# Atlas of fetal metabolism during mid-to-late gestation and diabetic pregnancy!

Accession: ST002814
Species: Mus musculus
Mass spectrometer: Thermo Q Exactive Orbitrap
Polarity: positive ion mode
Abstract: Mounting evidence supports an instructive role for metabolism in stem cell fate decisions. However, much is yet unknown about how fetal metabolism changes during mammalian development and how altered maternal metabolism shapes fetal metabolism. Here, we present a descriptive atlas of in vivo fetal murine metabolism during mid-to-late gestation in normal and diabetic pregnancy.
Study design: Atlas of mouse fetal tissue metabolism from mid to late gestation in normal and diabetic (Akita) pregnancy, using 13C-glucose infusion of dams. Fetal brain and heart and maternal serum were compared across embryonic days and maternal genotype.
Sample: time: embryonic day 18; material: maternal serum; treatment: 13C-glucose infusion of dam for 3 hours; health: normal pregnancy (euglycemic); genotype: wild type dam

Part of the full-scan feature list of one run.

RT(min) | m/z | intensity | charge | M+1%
21.82 | 91.054 | 3.7e3 | - | -
21.88 | 274.943 | 3.4e4 | - | -
21.88 | 200.931 | 1.3e4 | - | -
21.88 | 212.173 | 1.2e4 | - | -
21.88 | 89.108 | 4.4e3 | - | -
21.88 | 118.052 | 3.8e3 | - | -
21.88 | 151.086 | 3.8e3 | - | -
21.88 | 171.053 | 3.8e3 | - | -
21.88 | 284.919 | 3.7e3 | - | -
21.88 | 567.979 | 3.4e3 | - | -
21.94 | 119.039 | 1.4e5 | - | -
21.94 | 163.029 | 2.3e4 | - | -
21.94 | 118.005 | 7.7e3 | - | -
21.94 | 348.977 | 7.4e3 | - | -
21.94 | 235.977 | 7.2e3 | - | -
21.99 | 250.993 | 7.9e4 | - | -
21.99 | 174.000 | 4.7e4 | - | -
21.99 | 373.944 | 2.5e4 | - | -
21.99 | 195.977 | 2.4e4 | - | -
21.99 | 178.968 | 2.3e4 | - | -
21.99 | 156.002 | 1.9e4 | - | -
21.99 | 294.024 | 1.6e4 | - | -
21.99 | 450.009 | 1.0e4 | - | -
21.99 | 572.824 | 7.7e3 | - | -
21.99 | 81.017 | 7.0e3 | - | -
21.99 | 177.085 | 5.2e3 | - | -
21.99 | 161.096 | 4.2e3 | - | -
21.99 | 338.907 | 3.8e3 | - | -
21.99 | 416.921 | 3.7e3 | - | -
21.99 | 88.058 | 3.6e3 | - | -
22.05 | 212.179 | 2.9e4 | - | -
22.05 | 212.056 | 1.3e4 | - | -
22.05 | 260.942 | 8.2e3 | - | -
22.05 | 198.943 | 5.6e3 | - | -
22.05 | 116.107 | 4.7e3 | - | -
22.05 | 111.080 | 4.1e3 | - | -
22.05 | 236.997 | 3.9e3 | - | -
22.05 | 95.061 | 3.8e3 | - | -
22.11 | 233.967 | 3.5e4 | - | -
22.11 | 212.063 | 3.3e4 | - | -
